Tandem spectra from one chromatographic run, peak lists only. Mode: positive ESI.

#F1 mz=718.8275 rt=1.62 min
-----
171.0444/31%
244.1067/100%
260.1042/64%
414.1888/83%
430.2201/31%
511.2491/83%
533.2311/32%
533.7325/28%
654.7965/99%
655.2971/89%
655.8016/43%
681.3217/96%
682.3246/35%
718.8301/86%
-----

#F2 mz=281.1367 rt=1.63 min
-----
70.0128/8%
86.0119/10%
103.0100/9%
120.0402/100%
121.0435/9%
127.0474/15%
129.0633/8%
130.0480/7%
143.0452/10%
147.0775/12%
155.0472/7%
171.0451/8%
226.1306/5%
244.1433/24%
-----

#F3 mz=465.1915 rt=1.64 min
-----
86.0122/32%
120.0402/34%
143.0453/25%
148.0250/7%
171.0451/41%
189.0581/6%
205.0549/22%
233.1052/11%
261.1028/9%
300.1021/4%
318.1144/100%
319.1184/15%
465.1923/13%
-----

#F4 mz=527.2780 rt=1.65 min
-----
70.0133/16%
127.0479/43%
143.0454/12%
155.0474/100%
171.0446/25%
217.0931/42%
244.1071/26%
256.1079/16%
274.1200/30%
311.1552/14%
343.1492/14%
361.1606/29%
414.1898/17%
527.2784/33%
-----

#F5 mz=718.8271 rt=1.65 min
-----
244.1065/70%
260.1029/30%
414.1909/51%
430.2215/33%
448.1926/32%
511.2468/72%
533.2310/23%
617.2749/24%
654.7971/100%
655.2985/81%
655.7988/30%
681.3173/68%
682.3238/37%
718.8279/69%
-----

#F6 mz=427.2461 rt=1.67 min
-----
70.0128/24%
86.0121/21%
126.0155/15%
127.0470/26%
143.0452/18%
155.0473/35%
171.0445/20%
183.1192/100%
184.1226/14%
211.1178/49%
233.1256/19%
260.1034/48%
330.1879/41%
427.2469/50%
-----

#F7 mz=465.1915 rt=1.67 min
-----
86.0120/32%
120.0398/35%
143.0449/23%
148.0249/6%
171.0447/37%
172.0489/5%
189.0585/5%
205.0551/22%
233.1056/12%
261.1025/10%
300.1012/4%
318.1141/100%
319.1171/20%
465.1910/14%
-----

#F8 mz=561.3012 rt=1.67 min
-----
120.0407/18%
127.0472/11%
155.0472/10%
171.0444/11%
226.1310/14%
233.1045/14%
244.1071/25%
244.1428/58%
261.1026/11%
301.1704/44%
414.2253/79%
415.2303/16%
543.2919/14%
561.3007/100%
-----

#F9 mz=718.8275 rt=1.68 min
-----
244.1059/99%
414.1877/70%
430.2209/33%
448.1923/32%
511.2472/91%
512.2462/27%
533.2367/30%
628.2665/24%
654.7985/100%
655.2971/100%
655.7980/33%
681.3231/88%
682.3275/34%
718.8280/71%
-----

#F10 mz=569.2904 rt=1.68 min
-----
86.0125/10%
127.0478/24%
155.0473/36%
171.0445/31%
189.0583/44%
199.1167/9%
227.1152/10%
268.1092/23%
286.1212/100%
287.1254/14%
343.1487/20%
456.2022/49%
457.2040/11%
569.2911/47%
-----

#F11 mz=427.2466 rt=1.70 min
-----
70.0129/29%
86.0484/13%
126.0158/16%
127.0474/15%
155.0475/23%
183.1190/100%
184.1225/13%
195.0848/14%
211.1180/55%
233.1267/24%
260.1036/22%
312.1749/12%
330.1878/46%
427.2469/50%
-----

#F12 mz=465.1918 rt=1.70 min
-----
86.0119/34%
120.0401/40%
143.0451/26%
148.0252/7%
171.0448/39%
172.0474/4%
189.0574/6%
205.0548/22%
233.1044/11%
261.1032/12%
300.1016/6%
318.1143/100%
319.1175/17%
465.1931/12%
-----

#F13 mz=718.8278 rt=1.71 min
-----
129.0274/22%
244.1073/82%
414.1902/75%
430.2232/29%
448.1914/34%
511.2466/79%
512.2377/24%
533.2326/40%
628.2670/27%
654.7963/100%
655.2987/96%
655.7988/45%
681.3229/74%
718.8303/73%
-----

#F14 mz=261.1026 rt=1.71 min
-----
70.0132/10%
91.0066/7%
98.9301/46%
107.0056/100%
113.0290/20%
116.9449/32%
119.0090/9%
134.9589/15%
136.0384/69%
152.9720/9%
154.0397/36%
155.0472/33%
188.0779/9%
261.1028/12%
-----

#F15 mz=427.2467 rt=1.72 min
-----
70.0129/34%
86.0484/13%
98.0145/13%
126.0158/17%
127.0473/15%
155.0471/19%
183.1193/100%
184.1223/14%
195.0842/14%
211.1181/49%
233.1260/24%
260.1039/13%
330.1883/42%
427.2470/51%
-----

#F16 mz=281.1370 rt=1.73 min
-----
70.0128/7%
86.0121/10%
103.0099/9%
120.0403/100%
121.0430/8%
127.0473/14%
129.0635/6%
130.0475/6%
143.0452/10%
147.0771/12%
155.0475/8%
171.0444/8%
226.1309/5%
244.1431/26%
-----

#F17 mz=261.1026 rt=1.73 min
-----
70.0134/7%
98.9303/39%
107.0059/100%
113.0289/13%
116.9450/26%
119.0078/9%
120.0402/7%
134.9588/15%
136.0378/61%
152.9724/10%
154.0397/38%
155.0464/29%
233.1044/7%
261.1038/13%
-----

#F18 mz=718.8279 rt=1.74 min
-----
244.1066/77%
414.1887/53%
430.2197/28%
448.1942/23%
511.2484/60%
512.2422/25%
617.2761/19%
628.2661/24%
654.7965/100%
655.2996/73%
655.7986/27%
681.3204/57%
682.3222/22%
718.8295/41%
-----

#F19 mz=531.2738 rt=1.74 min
-----
86.0122/22%
143.0455/32%
143.0823/24%
171.0444/73%
173.0607/23%
191.0732/30%
230.0899/21%
242.0906/18%
244.1076/15%
248.1032/14%
272.1041/44%
343.1487/52%
361.1601/100%
362.1632/20%
-----

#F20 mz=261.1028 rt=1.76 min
-----
70.0131/10%
98.9306/45%
107.0061/100%
113.0290/20%
116.9446/28%
119.0085/10%
120.0399/9%
134.9579/12%
136.0383/54%
152.9710/8%
154.0391/39%
155.0478/31%
170.0369/13%
233.1064/9%
-----

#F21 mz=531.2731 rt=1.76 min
-----
86.0119/21%
143.0455/28%
143.0817/21%
159.0415/14%
171.0450/71%
173.0611/19%
191.0747/33%
230.0891/19%
242.0905/17%
244.1061/13%
272.1048/46%
343.1472/48%
361.1595/100%
362.1629/17%
-----

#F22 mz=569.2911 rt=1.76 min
-----
86.0123/11%
127.0471/24%
155.0464/40%
171.0443/36%
189.0580/41%
199.1161/14%
227.1143/13%
268.1089/13%
286.1218/100%
287.1241/13%
343.1491/21%
456.2015/41%
457.2078/10%
569.2925/57%
-----

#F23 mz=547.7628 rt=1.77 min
-----
70.0133/34%
127.0468/56%
129.0639/25%
147.0403/46%
155.0479/33%
169.0646/26%
171.0448/28%
315.1534/53%
318.1140/25%
343.1591/66%
390.6764/28%
485.2344/26%
513.2374/100%
514.2414/30%
-----

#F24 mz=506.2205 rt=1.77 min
-----
70.0133/8%
86.0123/22%
120.0401/34%
127.0471/8%
143.0457/38%
155.0472/9%
171.0450/100%
172.0495/7%
189.0578/89%
190.0626/9%
290.1320/9%
318.1287/21%
336.1414/10%
506.2243/8%
-----

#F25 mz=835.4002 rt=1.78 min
-----
127.0471/6%
155.0468/7%
286.1218/4%
325.1358/6%
414.1900/5%
422.1933/7%
511.2452/21%
512.2491/7%
550.2586/4%
553.2584/7%
622.0286/6%
681.3203/6%
778.3802/5%
835.4019/100%
-----

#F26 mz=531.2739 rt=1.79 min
-----
86.0118/24%
143.0456/33%
143.0820/18%
159.0439/16%
171.0446/81%
173.0605/21%
191.0740/33%
230.0892/24%
242.0905/17%
244.1068/13%
272.1046/53%
343.1478/54%
361.1597/100%
362.1636/19%
-----

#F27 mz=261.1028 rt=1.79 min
-----
70.0134/10%
98.0141/10%
98.9305/59%
107.0058/100%
113.0291/16%
116.9444/41%
120.0410/21%
134.9595/18%
136.0382/75%
152.9728/11%
154.0396/38%
155.0462/29%
170.0363/24%
261.1025/18%
-----

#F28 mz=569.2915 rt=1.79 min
-----
86.0121/9%
127.0476/22%
155.0472/36%
171.0447/27%
189.0580/41%
199.1161/10%
227.1138/12%
268.1088/16%
286.1213/100%
287.1232/14%
343.1468/21%
456.2027/40%
457.2059/10%
569.2897/48%
-----

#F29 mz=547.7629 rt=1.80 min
-----
70.0131/27%
127.0482/46%
129.0638/18%
147.0412/40%
155.0470/40%
171.0447/30%
268.1075/19%
315.1535/50%
343.1591/60%
390.6750/25%
439.2048/19%
485.2351/34%
513.2366/100%
514.2405/25%
-----

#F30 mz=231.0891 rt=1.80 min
-----
118.0236/6%
130.0268/15%
143.0368/41%
144.0426/12%
146.0239/7%
154.0312/13%
156.0470/12%
157.0542/12%
158.0627/100%
159.0667/9%
168.0484/37%
169.0527/8%
-----

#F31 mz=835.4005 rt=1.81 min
-----
127.0473/5%
155.0471/9%
268.1089/4%
325.1353/6%
414.1859/4%
422.1947/8%
511.2464/25%
512.2542/7%
553.2554/8%
592.2736/5%
622.0307/5%
681.3196/11%
778.3767/5%
835.4002/100%
-----

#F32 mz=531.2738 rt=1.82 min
-----
86.0119/22%
143.0453/32%
143.0820/19%
159.0429/18%
171.0444/75%
173.0602/20%
191.0737/34%
230.0899/26%
242.0901/14%
248.1010/14%
272.1047/50%
343.1477/52%
361.1597/100%
362.1641/18%
-----

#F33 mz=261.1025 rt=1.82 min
-----
98.0148/17%
98.9304/61%
107.0061/100%
113.0290/15%
116.9451/32%
119.0079/12%
120.0395/18%
134.9590/19%
136.0380/82%
152.9729/13%
154.0395/44%
155.0466/27%
170.0369/18%
261.1032/13%
-----

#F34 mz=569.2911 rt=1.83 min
-----
86.0120/8%
127.0475/24%
155.0475/41%
171.0444/30%
189.0580/38%
199.1185/10%
227.1137/11%
268.1094/13%
286.1216/100%
287.1242/17%
343.1469/20%
456.2017/43%
457.2037/9%
569.2911/44%
-----

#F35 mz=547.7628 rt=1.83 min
-----
70.0129/33%
127.0474/46%
129.0631/30%
147.0394/42%
155.0476/51%
169.0652/27%
171.0443/26%
315.1534/46%
318.1139/21%
343.1587/72%
390.6751/32%
485.2321/28%
513.2379/100%
514.2401/31%
-----

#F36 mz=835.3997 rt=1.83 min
-----
127.0474/5%
155.0464/9%
268.1104/5%
325.1354/7%
422.1938/8%
511.2455/20%
512.2521/8%
535.2463/3%
553.2567/7%
592.2717/5%
681.3234/8%
682.3260/3%
778.3801/5%
835.4006/100%
-----

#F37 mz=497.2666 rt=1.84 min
-----
70.0135/13%
127.0475/66%
155.0471/100%
156.0491/10%
169.1023/11%
187.0788/61%
189.0576/13%
226.1305/10%
236.1159/12%
244.1065/38%
245.1095/6%
254.1279/12%
311.1555/15%
497.2685/19%
-----

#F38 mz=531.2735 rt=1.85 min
-----
86.0120/26%
143.0454/32%
143.0813/19%
159.0428/20%
171.0447/82%
173.0609/19%
191.0733/37%
230.0898/25%
242.0904/18%
244.1072/13%
272.1045/50%
343.1473/55%
361.1597/100%
362.1624/21%
-----

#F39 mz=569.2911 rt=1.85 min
-----
127.0470/24%
155.0474/42%
171.0448/33%
189.0581/40%
199.1161/12%
227.1151/9%
268.1081/15%
286.1216/100%
287.1245/13%
343.1472/17%
381.2022/10%
456.2024/42%
457.2062/11%
569.2912/48%
-----

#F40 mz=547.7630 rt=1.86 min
-----
70.0131/31%
127.0473/38%
147.0406/38%
155.0468/44%
169.0646/21%
171.0442/24%
268.1060/18%
315.1522/52%
343.1590/68%
390.6751/30%
439.2036/20%
485.2318/34%
513.2385/100%
514.2396/26%
-----

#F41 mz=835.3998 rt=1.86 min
-----
127.0475/8%
155.0477/7%
268.1099/4%
325.1351/7%
414.1881/7%
422.1952/8%
511.2476/25%
512.2513/7%
553.2586/6%
592.2718/5%
681.3222/8%
682.3271/3%
778.3762/7%
835.4016/100%
-----

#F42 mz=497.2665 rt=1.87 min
-----
70.0128/8%
127.0475/60%
155.0473/100%
156.0490/9%
169.1027/10%
171.0442/6%
187.0788/52%
189.0578/12%
226.1297/10%
236.1164/12%
244.1062/43%
254.1286/13%
311.1562/14%
497.2666/16%
-----

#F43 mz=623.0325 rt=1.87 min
-----
289.9244/4%
331.9398/7%
351.9460/6%
393.9593/13%
413.9673/8%
415.9637/12%
455.9815/13%
457.9760/4%
475.9873/18%
477.9833/27%
540.0027/82%
541.0059/10%
558.0137/26%
623.0322/100%
-----

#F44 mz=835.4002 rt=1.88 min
-----
127.0474/8%
155.0478/8%
268.1087/4%
325.1341/6%
414.1880/5%
422.1961/10%
511.2465/30%
512.2492/7%
535.2488/3%
553.2561/4%
592.2720/6%
681.3232/9%
778.3793/5%
835.3996/100%
-----

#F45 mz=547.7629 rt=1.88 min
-----
70.0124/25%
127.0473/46%
147.0419/27%
155.0475/36%
169.0646/28%
171.0441/26%
189.0570/30%
261.1015/22%
315.1532/60%
343.1581/56%
390.6769/32%
439.2041/23%
485.2314/37%
513.2369/100%
-----

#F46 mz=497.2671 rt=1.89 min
-----
70.0131/9%
120.0403/9%
127.0476/62%
155.0473/100%
156.0503/10%
171.0437/9%
187.0785/56%
189.0579/12%
226.1310/9%
236.1166/10%
244.1064/38%
254.1287/10%
311.1580/14%
497.2670/13%
-----

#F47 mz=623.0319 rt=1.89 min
-----
171.0445/4%
331.9391/7%
351.9460/5%
393.9593/15%
413.9666/10%
415.9629/11%
455.9800/14%
457.9758/5%
475.9863/14%
477.9837/30%
540.0023/83%
541.0062/8%
558.0139/29%
623.0319/100%
-----

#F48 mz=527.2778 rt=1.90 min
-----
86.0120/25%
127.0478/32%
143.0451/25%
155.0471/58%
171.0452/80%
226.0947/29%
244.1069/100%
272.1037/32%
301.1331/43%
343.1473/31%
361.1600/69%
414.1895/79%
415.1916/22%
527.2806/51%
-----

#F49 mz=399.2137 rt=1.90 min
-----
70.0130/10%
86.0122/22%
86.0487/11%
116.0297/39%
127.0460/9%
143.0451/35%
171.0451/51%
173.0611/100%
199.1174/8%
227.1148/8%
286.1234/77%
287.1258/11%
335.0794/7%
399.2156/12%
-----

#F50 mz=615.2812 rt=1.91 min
-----
129.0636/12%
150.0233/9%
171.0445/20%
209.0658/6%
222.0991/5%
240.1119/14%
247.0892/100%
248.0920/12%
256.1439/7%
284.1421/9%
351.1531/11%
369.1650/17%
373.1971/21%
615.2814/25%
-----

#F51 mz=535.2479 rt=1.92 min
-----
86.0122/30%
120.0400/37%
143.0454/35%
147.0406/21%
171.0453/81%
214.0931/16%
233.1056/22%
242.0911/100%
261.1027/18%
313.1346/44%
318.1299/27%
388.1729/67%
389.1732/37%
535.2492/25%
-----

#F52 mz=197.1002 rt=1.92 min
-----
70.0130/26%
90.9006/16%
98.0154/17%
98.9305/39%
116.9448/13%
124.0721/32%
132.9198/49%
141.1030/15%
150.9335/76%
153.0311/13%
154.0391/100%
168.9472/13%
169.1014/27%
197.1011/37%
-----

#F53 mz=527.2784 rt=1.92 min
-----
86.0120/19%
127.0471/34%
155.0469/55%
169.0654/21%
171.0447/63%
226.0953/24%
244.1069/94%
301.1330/40%
339.1526/22%
343.1499/25%
361.1598/33%
414.1898/100%
415.1910/21%
527.2806/49%
-----

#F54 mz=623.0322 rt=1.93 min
-----
155.0482/4%
331.9399/8%
351.9468/6%
393.9605/15%
413.9676/9%
415.9619/10%
455.9794/12%
457.9780/4%
475.9859/14%
477.9839/27%
540.0032/73%
541.0063/10%
558.0146/28%
623.0321/100%
-----

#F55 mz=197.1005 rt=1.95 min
-----
70.0132/23%
72.0290/8%
98.0144/12%
98.9297/18%
100.0320/9%
116.9459/12%
124.0724/38%
132.9206/28%
141.1024/9%
150.9338/34%
153.0303/14%
154.0391/100%
169.1014/24%
197.1009/37%
-----

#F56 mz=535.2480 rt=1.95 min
-----
86.0120/25%
120.0395/41%
143.0450/36%
171.0449/83%
233.1049/21%
242.0908/100%
261.1027/24%
285.1382/18%
313.1349/46%
318.1296/28%
361.1738/19%
388.1719/53%
389.1725/31%
535.2474/30%
-----

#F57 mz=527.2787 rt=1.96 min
-----
127.0479/25%
155.0471/55%
169.0652/23%
171.0449/53%
226.0930/22%
227.1152/20%
244.1072/100%
301.1335/41%
339.1525/30%
343.1491/15%
361.1593/18%
414.1899/90%
415.1904/16%
527.2792/58%
-----

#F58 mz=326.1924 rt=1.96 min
-----
70.0131/27%
98.0147/8%
229.1306/100%
230.1340/12%
326.1924/9%
-----

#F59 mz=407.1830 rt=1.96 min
-----
86.0120/41%
120.0400/43%
121.0428/5%
143.0451/28%
147.0399/10%
171.0450/37%
233.1059/8%
260.1040/100%
261.1051/19%
-----

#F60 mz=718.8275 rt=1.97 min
-----
171.0441/14%
244.1072/81%
414.1891/56%
448.1921/23%
511.2461/61%
512.2380/22%
533.2307/25%
628.2701/24%
654.7965/100%
655.2986/72%
655.7996/30%
681.3212/60%
682.3217/22%
718.8266/74%
-----

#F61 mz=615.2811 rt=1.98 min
-----
129.0634/14%
150.0237/10%
171.0448/16%
209.0648/8%
222.0986/6%
240.1114/15%
247.0892/100%
248.0925/13%
256.1443/7%
284.1420/11%
351.1538/12%
369.1650/18%
373.1970/24%
615.2806/27%
-----

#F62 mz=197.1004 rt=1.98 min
-----
70.0128/35%
72.0291/10%
98.0147/18%
98.9305/12%
100.0307/11%
124.0722/37%
132.9205/19%
141.1011/13%
150.9333/26%
153.0309/13%
154.0396/100%
155.0440/8%
169.1018/24%
197.1006/42%
-----

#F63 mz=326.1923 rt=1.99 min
-----
70.0131/33%
98.0151/7%
126.0170/6%
183.1189/5%
229.1308/100%
230.1339/12%
326.1933/10%
-----

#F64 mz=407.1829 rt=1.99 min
-----
86.0122/40%
120.0402/50%
121.0438/5%
143.0454/30%
147.0414/9%
171.0448/36%
233.1058/9%
260.1035/100%
261.1049/19%
407.1831/4%
-----

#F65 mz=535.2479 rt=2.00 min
-----
86.0122/25%
120.0404/38%
143.0449/40%
171.0447/82%
214.0930/20%
233.1047/24%
242.0909/100%
261.1023/23%
313.1342/35%
318.1294/24%
361.1745/19%
388.1715/62%
389.1739/33%
535.2486/28%
-----

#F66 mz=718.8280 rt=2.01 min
-----
244.1071/82%
414.1902/52%
448.1916/23%
511.2468/71%
512.2452/26%
533.2316/21%
617.2812/15%
628.2703/21%
654.7976/100%
655.2981/66%
655.7995/30%
681.3216/63%
682.3250/28%
718.8289/81%
-----

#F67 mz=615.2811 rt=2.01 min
-----
129.0634/13%
150.0232/10%
171.0444/16%
209.0660/8%
222.0990/6%
240.1115/16%
247.0892/100%
248.0918/14%
256.1444/7%
284.1422/12%
351.1537/11%
369.1653/20%
373.1969/27%
615.2806/29%
-----

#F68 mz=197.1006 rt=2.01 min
-----
70.0128/32%
72.0297/9%
98.0155/17%
98.9304/12%
100.0307/12%
124.0720/34%
132.9199/20%
141.1020/12%
150.9337/27%
153.0315/12%
154.0395/100%
155.0442/8%
169.1019/31%
197.1001/41%
-----

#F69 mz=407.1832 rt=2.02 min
-----
86.0122/35%
120.0405/46%
143.0450/27%
147.0409/10%
171.0448/35%
233.1042/9%
260.1035/100%
261.1051/18%
407.1825/6%
-----

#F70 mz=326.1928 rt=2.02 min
-----
70.0128/35%
98.0148/8%
126.0155/4%
229.1308/100%
230.1353/10%
326.1922/11%
-----

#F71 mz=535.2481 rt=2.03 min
-----
86.0117/22%
120.0405/38%
143.0452/31%
147.0415/21%
171.0450/84%
233.1045/21%
242.0911/100%
261.1021/21%
313.1347/43%
318.1298/25%
361.1740/20%
388.1720/61%
389.1732/28%
535.2483/27%
-----

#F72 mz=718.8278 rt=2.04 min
-----
169.0654/14%
244.1067/74%
414.1895/60%
448.1907/22%
511.2471/62%
512.2390/19%
533.2308/20%
628.2668/19%
654.7966/100%
655.2999/73%
655.8001/25%
681.3204/59%
682.3244/23%
718.8293/80%
-----

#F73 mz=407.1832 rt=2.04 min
-----
86.0121/40%
114.0133/4%
120.0403/48%
143.0455/26%
147.0411/10%
171.0449/32%
233.1056/7%
260.1040/100%
261.1054/16%
407.1828/5%
-----

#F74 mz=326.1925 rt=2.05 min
-----
70.0127/29%
98.0153/6%
126.0152/5%
183.1202/4%
229.1308/100%
230.1336/10%
326.1937/11%
-----

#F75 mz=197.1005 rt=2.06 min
-----
70.0137/27%
72.8860/16%
98.0146/22%
98.9297/28%
100.0311/15%
116.9446/26%
124.0724/26%
132.9201/53%
141.1021/16%
150.9341/100%
153.0321/19%
154.0384/98%
169.1015/31%
197.1016/38%
-----

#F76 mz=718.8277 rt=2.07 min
-----
171.0451/17%
244.1066/87%
414.1896/64%
448.1938/24%
511.2469/74%
512.2395/24%
533.2312/25%
628.2691/26%
654.7974/100%
655.2977/73%
655.7995/30%
681.3211/72%
682.3240/27%
718.8281/82%
-----

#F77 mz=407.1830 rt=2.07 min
-----
86.0122/40%
120.0401/45%
121.0440/5%
143.0453/29%
147.0411/12%
171.0448/42%
233.1051/9%
260.1037/100%
261.1062/16%
407.1832/6%
-----

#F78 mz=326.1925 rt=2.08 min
-----
70.0130/31%
98.0150/9%
183.1198/5%
229.1309/100%
230.1345/10%
326.1933/10%
-----

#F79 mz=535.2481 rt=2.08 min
-----
86.0122/20%
120.0402/37%
143.0455/30%
171.0449/78%
214.0923/19%
233.1045/21%
242.0910/100%
261.1027/23%
313.1346/43%
318.1299/29%
361.1744/21%
388.1727/66%
389.1729/31%
535.2480/35%
-----

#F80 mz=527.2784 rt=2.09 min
-----
86.0120/14%
127.0474/18%
155.0471/42%
169.0654/24%
171.0445/38%
199.1160/14%
226.0941/20%
244.1067/100%
268.1086/16%
301.1342/43%
339.1519/28%
414.1899/83%
415.1918/20%
527.2791/48%
-----

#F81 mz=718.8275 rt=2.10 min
-----
244.1067/88%
414.1895/61%
448.1923/25%
511.2465/76%
512.2434/26%
533.2311/23%
617.2820/18%
628.2679/24%
654.7963/100%
655.2980/71%
655.7994/31%
681.3205/75%
682.3239/28%
718.8281/94%
-----

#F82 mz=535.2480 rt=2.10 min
-----
120.0398/35%
143.0453/26%
147.0409/18%
171.0447/72%
214.0928/20%
233.1048/21%
242.0911/100%
261.1025/21%
313.1351/40%
318.1298/30%
361.1750/21%
388.1724/61%
389.1736/30%
535.2481/33%
-----

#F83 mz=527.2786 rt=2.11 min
-----
86.0121/13%
127.0474/21%
155.0475/39%
169.0656/20%
171.0449/37%
199.1164/13%
226.0947/25%
227.1147/15%
244.1069/100%
301.1342/44%
339.1522/24%
414.1895/86%
415.1917/20%
527.2792/49%
-----

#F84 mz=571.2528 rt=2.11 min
-----
127.0473/84%
155.0475/95%
171.0447/43%
189.0581/54%
247.0886/39%
268.1092/29%
286.1218/100%
287.1246/15%
343.1477/23%
417.1721/24%
456.2025/43%
514.2292/19%
569.2920/62%
571.2537/28%
-----

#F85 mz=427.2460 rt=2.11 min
-----
70.0127/34%
86.0483/13%
126.0160/16%
127.0475/13%
155.0481/14%
183.1193/100%
184.1235/13%
195.0837/15%
211.1177/46%
217.0928/48%
233.1262/20%
314.1560/32%
330.1877/46%
427.2473/45%
-----

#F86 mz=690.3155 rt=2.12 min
-----
171.0453/32%
187.0784/89%
244.1074/27%
357.1643/47%
373.1957/100%
374.1986/25%
448.1922/31%
454.2229/52%
511.2466/23%
624.2968/48%
626.2852/72%
626.7872/48%
687.3344/44%
690.3166/55%
-----

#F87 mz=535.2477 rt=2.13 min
-----
86.0123/17%
120.0403/37%
143.0452/28%
171.0448/72%
214.0930/20%
233.1051/19%
242.0910/100%
261.1030/21%
313.1352/38%
318.1298/27%
361.1748/20%
388.1721/61%
389.1729/27%
535.2484/31%
-----

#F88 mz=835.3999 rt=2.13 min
-----
127.0474/6%
155.0481/8%
268.1092/4%
325.1357/5%
414.1901/5%
422.1950/8%
511.2466/29%
512.2497/7%
535.2488/3%
592.2704/6%
681.3220/8%
682.3219/3%
778.3777/5%
835.4006/100%
-----

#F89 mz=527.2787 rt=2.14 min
-----
86.0121/14%
127.0475/21%
155.0474/45%
169.0651/21%
171.0452/37%
226.0944/22%
227.1142/14%
244.1068/100%
268.1094/17%
301.1338/47%
339.1523/23%
414.1897/92%
415.1932/22%
527.2794/51%
-----

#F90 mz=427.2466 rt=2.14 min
-----
70.0126/41%
86.0487/16%
98.0148/13%
126.0160/14%
127.0472/22%
155.0473/19%
183.1198/100%
184.1211/13%
211.1177/62%
217.0932/47%
233.1259/21%
314.1553/40%
330.1884/35%
427.2480/49%
-----

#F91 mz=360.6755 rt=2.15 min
-----
70.0133/15%
84.0325/19%
86.0129/11%
110.0286/100%
116.0293/61%
129.0637/80%
143.0452/16%
156.0433/16%
171.0445/18%
176.0878/25%
226.0949/18%
235.0965/11%
251.1281/15%
289.1406/12%
-----

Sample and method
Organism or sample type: Pseudomonas fluorescens
Mass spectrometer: impact HD
Study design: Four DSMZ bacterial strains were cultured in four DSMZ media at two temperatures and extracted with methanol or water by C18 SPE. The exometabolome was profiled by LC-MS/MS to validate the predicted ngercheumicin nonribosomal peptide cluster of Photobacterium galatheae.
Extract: methanol
Strain: DSM 106121
Medium: DSMZ medium 514
Setting: growth temperature 28 C
Dataset: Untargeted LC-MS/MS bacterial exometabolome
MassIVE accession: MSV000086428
